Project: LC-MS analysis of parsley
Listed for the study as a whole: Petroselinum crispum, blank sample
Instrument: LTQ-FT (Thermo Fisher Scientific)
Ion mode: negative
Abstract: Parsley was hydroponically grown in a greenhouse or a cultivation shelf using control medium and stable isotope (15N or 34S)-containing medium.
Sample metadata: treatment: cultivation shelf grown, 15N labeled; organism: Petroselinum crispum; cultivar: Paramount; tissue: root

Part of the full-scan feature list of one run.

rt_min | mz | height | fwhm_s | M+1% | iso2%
51.78 | 533.1431 | 1.6e4 | 16 | 28 | 40
51.78 | 727.2235 | 1.3e4 | 19 | 33 | -
51.82 | 689.2458 | 3.1e4 | 14 | 31 | 7
51.82 | 691.1510 | 2.4e4 | 16 | 39 | -
51.86 | 685.3800 | 2.6e4 | 18 | 33 | 10
51.86 | 181.0716 | 1.5e4 | 55 | - | -
51.94 | 777.1880 | 2.0e4 | 18 | - | -
51.98 | 535.2396 | 4.9e4 | 16 | 23 | -
51.98 | 509.2393 | 1.7e4 | 13 | 26 | -
51.98 | 181.0718 | 1.2e4 | 25 | - | -
52.01 | 879.2714 | 1.7e4 | 18 | 60 | -
52.01 | 555.2449 | 1.5e4 | 13 | 30 | -
52.01 | 699.2970 | 1.3e4 | 13 | 34 | -
52.16 | 649.1771 | 4.2e4 | 18 | 34 | -
52.20 | 537.0919 | 3.9e4 | 30 | 22 | -
52.20 | 563.2709 | 2.2e4 | 16 | 28 | -
52.28 | 725.2442 | 6.8e4 | 14 | 38 | -
52.28 | 876.3068 | 2.3e4 | 9 | - | -
52.28 | 893.2983 | 2.0e4 | 26 | 39 | -
52.28 | 626.1359 | 1.9e4 | 9 | - | -
52.31 | 787.2451 | 2.3e4 | 17 | 41 | 10
52.35 | 413.1452 | 5.0e4 | 17 | 20 | -
52.35 | 715.2922 | 4.0e4 | 12 | 33 | -
52.35 | 771.2137 | 2.1e4 | 19 | 41 | -
52.35 | 529.2374 | 2.0e4 | 17 | 28 | -
52.40 | 853.1867 | 2.3e4 | 22 | 47 | -
52.44 | 713.2766 | 1.8e4 | 20 | - | -
52.44 | 825.1877 | 1.6e4 | 17 | 37 | -
52.44 | 583.1667 | 1.2e4 | 17 | 23 | -
52.48 | 607.2030 | 1.6e4 | 20 | 33 | -
52.48 | 747.2142 | 1.3e4 | 15 | 38 | -
52.48 | 495.1868 | 1.2e4 | 15 | 29 | -
52.52 | 937.3136 | 3.1e4 | 32 | - | -
52.52 | 1185.3835 | 2.8e4 | 17 | 75 | 27
52.52 | 577.2867 | 2.8e4 | 18 | 28 | -
52.56 | 563.1405 | 6.1e4 | 12 | 26 | -
52.56 | 689.2422 | 2.0e4 | 24 | 32 | -
52.56 | 626.1360 | 1.3e4 | 12 | - | -
52.61 | 695.1821 | 1.9e4 | 27 | 30 | -
52.65 | 715.1873 | 3.5e4 | 15 | 37 | 8
52.65 | 601.2138 | 2.9e4 | 15 | 26 | -
52.65 | 938.3169 | 1.6e4 | 32 | - | -
52.69 | 685.3799 | 3.0e4 | 22 | 36 | 10
52.73 | 861.3091 | 1.1e4 | 14 | 45 | -
52.76 | 847.2302 | 5.7e4 | 34 | 42 | 12
52.76 | 645.1820 | 1.5e4 | 14 | 93 | -
52.76 | 833.2510 | 1.4e4 | 17 | 47 | -
52.76 | 181.0714 | 1.2e4 | 32 | - | -
52.80 | 741.2391 | 1.8e4 | 17 | 47 | 14
52.80 | 851.3132 | 1.5e4 | 17 | 40 | -
52.84 | 427.1608 | 4.2e4 | 17 | 19 | -
52.84 | 473.1663 | 3.8e4 | 17 | 21 | -
52.84 | 943.3090 | 1.9e4 | 15 | 48 | -
52.84 | 471.1506 | 1.7e4 | 17 | 22 | -
52.84 | 1117.5445 | 1.6e4 | 15 | 56 | 15
52.84 | 599.1980 | 1.5e4 | 17 | 39 | 57
52.84 | 1163.5510 | 1.2e4 | 17 | 68 | -
52.88 | 687.2299 | 2.1e4 | 22 | 26 | -
52.88 | 534.1464 | 1.1e4 | 17 | 23 | -
52.93 | 971.4865 | 1.4e4 | 15 | 52 | -
52.93 | 493.2288 | 1.3e4 | 20 | 23 | -
53.01 | 707.3492 | 2.1e4 | 15 | 42 | -
53.01 | 641.1874 | 1.3e4 | 15 | 34 | -
53.05 | 719.2185 | 1.2e4 | 17 | 34 | -
53.09 | 755.2186 | 2.4e4 | 17 | 43 | 11
53.09 | 485.2392 | 2.3e4 | 17 | 25 | -
53.09 | 527.2499 | 2.3e4 | 14 | 29 | -
53.13 | 573.2553 | 4.5e4 | 14 | 26 | -
53.21 | 663.1232 | 2.7e4 | 24 | 27 | -
53.25 | 1019.3044 | 4.6e4 | 16 | 58 | 16
53.29 | 771.3804 | 1.2e4 | 19 | 44 | -
53.33 | 633.1459 | 3.7e4 | 17 | 31 | 8
53.33 | 699.2972 | 2.5e4 | 14 | 34 | -
53.33 | 742.2644 | 2.4e4 | 14 | - | -
53.33 | 689.2459 | 1.6e4 | 17 | 39 | -
53.37 | 907.3154 | 5.2e4 | 22 | 47 | 8
53.37 | 917.2506 | 2.5e4 | 17 | 56 | 12
53.37 | 963.2563 | 2.0e4 | 17 | 51 | 18
53.37 | 665.2449 | 2.0e4 | 17 | 36 | -
53.41 | 935.2976 | 1.6e4 | 17 | 64 | -
53.41 | 941.4749 | 1.5e4 | 12 | 56 | -
53.45 | 583.2244 | 1.6e4 | 15 | 29 | -
53.49 | 889.2917 | 5.8e4 | 22 | 45 | 13
53.49 | 499.2184 | 4.0e4 | 15 | 20 | -
53.49 | 585.1821 | 2.5e4 | 27 | 35 | -
53.49 | 685.3797 | 2.0e4 | 15 | 37 | -
53.49 | 874.2917 | 1.7e4 | 20 | - | -
53.53 | 743.2189 | 4.3e4 | 15 | 39 | 8
53.53 | 493.2289 | 1.3e4 | 17 | 25 | -
53.57 | 537.0919 | 1.6e4 | 32 | 22 | -
53.74 | 569.2449 | 1.6e4 | 14 | 31 | -
53.77 | 861.2616 | 3.3e4 | 16 | 49 | 11
53.77 | 181.0714 | 1.4e4 | 101 | - | -
53.81 | 861.3099 | 1.5e4 | 16 | 51 | -
53.85 | 883.3449 | 1.6e4 | 11 | 53 | -
53.85 | 1122.3712 | 1.5e4 | 16 | - | -
53.85 | 1251.5669 | 1.5e4 | 14 | 50 | -
53.85 | 614.1497 | 1.4e4 | 21 | - | -
53.85 | 690.9161 | 1.4e4 | 14 | - | -
53.85 | 674.4886 | 1.2e4 | 16 | - | -
53.85 | 604.2737 | 1.2e4 | 18 | 64 | -
53.85 | 841.1297 | 1.1e4 | 18 | - | -
53.88 | 1247.5849 | 6.3e4 | 16 | 66 | 33
53.88 | 1180.5396 | 3.2e4 | 14 | 88 | 18
53.88 | 1118.5017 | 3.2e4 | 14 | 23 | -
53.88 | 1153.5213 | 3.1e4 | 14 | 66 | 36
53.88 | 843.1051 | 2.8e4 | 18 | - | -
53.88 | 1182.5689 | 2.4e4 | 9 | 127 | -
53.88 | 614.7476 | 2.2e4 | 21 | - | -
53.88 | 612.6497 | 2.1e4 | 21 | - | -
53.88 | 1149.5434 | 2.0e4 | 11 | 38 | -
53.88 | 1491.0675 | 2.0e4 | 9 | - | -
53.88 | 1120.6197 | 2.0e4 | 14 | - | -
53.88 | 1124.1287 | 1.8e4 | 16 | - | -
53.88 | 967.4392 | 1.8e4 | 21 | - | -
53.88 | 747.0906 | 1.8e4 | 21 | - | -
53.88 | 1185.5323 | 1.7e4 | 14 | 41 | -
53.88 | 1127.6597 | 1.7e4 | 14 | - | -
53.88 | 560.3219 | 1.7e4 | 18 | - | -
53.88 | 610.5660 | 1.6e4 | 16 | - | -
53.88 | 1135.5317 | 1.6e4 | 9 | 103 | -
53.88 | 677.0322 | 1.6e4 | 21 | - | -
53.88 | 1118.4799 | 1.4e4 | 14 | 17 | -
53.88 | 675.7581 | 1.4e4 | 21 | - | -
53.88 | 1125.8913 | 1.4e4 | 14 | - | -
53.88 | 518.4657 | 1.3e4 | 18 | - | -
53.88 | 847.0835 | 1.2e4 | 16 | - | -
53.88 | 846.0859 | 1.2e4 | 18 | - | -
53.88 | 479.8494 | 1.1e4 | 16 | - | -
53.92 | 581.2710 | 5.3e4 | 18 | - | -
53.92 | 519.2155 | 2.5e4 | 16 | 32 | -
53.92 | 750.2125 | 2.3e4 | 21 | - | -
53.92 | 562.0762 | 2.1e4 | 14 | - | -
53.92 | 516.9728 | 2.0e4 | 16 | - | -
53.92 | 748.6482 | 1.9e4 | 21 | - | -
53.92 | 579.2295 | 1.8e4 | 14 | 35 | -
53.92 | 935.2984 | 1.8e4 | 38 | 56 | -
53.92 | 481.1354 | 1.5e4 | 23 | - | -
53.92 | 1217.4655 | 1.4e4 | 14 | - | -
53.92 | 1201.5070 | 1.3e4 | 14 | - | -
53.92 | 1150.0445 | 1.2e4 | 14 | - | -
53.92 | 518.8404 | 1.2e4 | 18 | - | -
53.96 | 961.3832 | 2.6e4 | 12 | 108 | -
53.96 | 683.2900 | 1.3e4 | 12 | 54 | -
53.96 | 761.2291 | 1.1e4 | 19 | - | -
54.00 | 707.3496 | 4.1e4 | 14 | 36 | -
54.00 | 875.2758 | 2.3e4 | 12 | 52 | -
54.00 | 688.1825 | 1.1e4 | 19 | 52 | -
54.08 | 873.2460 | 1.7e4 | 17 | 40 | 11
54.08 | 847.2821 | 1.6e4 | 22 | 48 | -
54.08 | 625.2135 | 1.5e4 | 17 | 38 | -
54.12 | 555.2446 | 4.5e4 | 15 | 27 | -
54.12 | 1087.5346 | 3.0e4 | 12 | 60 | 20
54.12 | 755.2188 | 1.4e4 | 17 | 36 | -
54.12 | 771.3805 | 1.3e4 | 17 | 33 | -
54.16 | 699.2653 | 1.5e4 | 17 | 41 | -
54.20 | 837.2611 | 3.3e4 | 17 | 41 | 10
54.20 | 669.2186 | 1.3e4 | 27 | 31 | -
54.20 | 577.2866 | 1.2e4 | 22 | 30 | -
54.29 | 499.2184 | 2.4e4 | 15 | 23 | -
54.29 | 181.0713 | 1.4e4 | 70 | - | -
54.29 | 663.1561 | 1.1e4 | 18 | 34 | -
54.50 | 849.2976 | 1.2e4 | 18 | 43 | -
54.54 | 861.2608 | 3.0e4 | 15 | 44 | 13
54.54 | 1115.3771 | 1.1e4 | 30 | 61 | -
54.58 | 577.1232 | 4.6e4 | 23 | 24 | 7
54.58 | 743.2611 | 2.2e4 | 15 | 33 | 6
54.62 | 775.2874 | 1.4e4 | 13 | 37 | -
54.66 | 865.2922 | 3.1e4 | 35 | 49 | 16
54.71 | 413.1040 | 2.9e4 | 23 | 15 | -
54.75 | 565.1714 | 1.6e4 | 18 | 35 | -
54.75 | 583.2243 | 1.6e4 | 15 | 25 | -
54.79 | 597.2552 | 1.6e4 | 15 | 32 | -
54.87 | 817.2696 | 3.8e4 | 20 | 38 | -
54.87 | 729.2371 | 1.2e4 | 25 | 34 | -
54.91 | 875.2882 | 6.6e4 | 30 | 39 | -
54.91 | 874.2911 | 1.3e4 | 28 | - | -
54.96 | 563.1405 | 2.1e4 | 20 | - | -
55.00 | 919.3026 | 2.1e4 | 15 | 49 | -
55.00 | 523.2399 | 1.3e4 | 15 | 17 | -
55.00 | 566.2324 | 1.2e4 | 15 | - | -
55.04 | 819.2856 | 2.2e4 | 35 | 45 | -
55.13 | 1003.2514 | 4.7e4 | 15 | 51 | 18
55.13 | 603.2293 | 1.6e4 | 15 | 33 | -
55.25 | 395.1380 | 1.6e4 | 18 | 22 | -
55.29 | 715.2661 | 3.5e4 | 15 | 41 | 9
55.29 | 1057.5239 | 2.1e4 | 15 | 57 | 20
55.29 | 181.0714 | 1.4e4 | 121 | - | -
55.29 | 713.2765 | 1.4e4 | 15 | 40 | -
55.33 | 611.2603 | 1.9e4 | 23 | 37 | 6
55.38 | 829.2188 | 2.4e4 | 15 | 43 | -
55.55 | 1087.5333 | 1.2e4 | 13 | 60 | 35
55.63 | 669.2187 | 1.9e4 | 20 | 35 | 12
55.63 | 711.2606 | 1.6e4 | 18 | 35 | -
55.72 | 651.2863 | 1.5e4 | 15 | 26 | -
55.84 | 667.2710 | 2.9e4 | 20 | 35 | 9
55.88 | 663.1230 | 4.0e4 | 23 | 26 | 6
55.88 | 489.2704 | 1.3e4 | 18 | 29 | -
55.97 | 687.2297 | 1.8e4 | 15 | 33 | 11
56.10 | 800.2779 | 1.9e4 | 20 | - | -
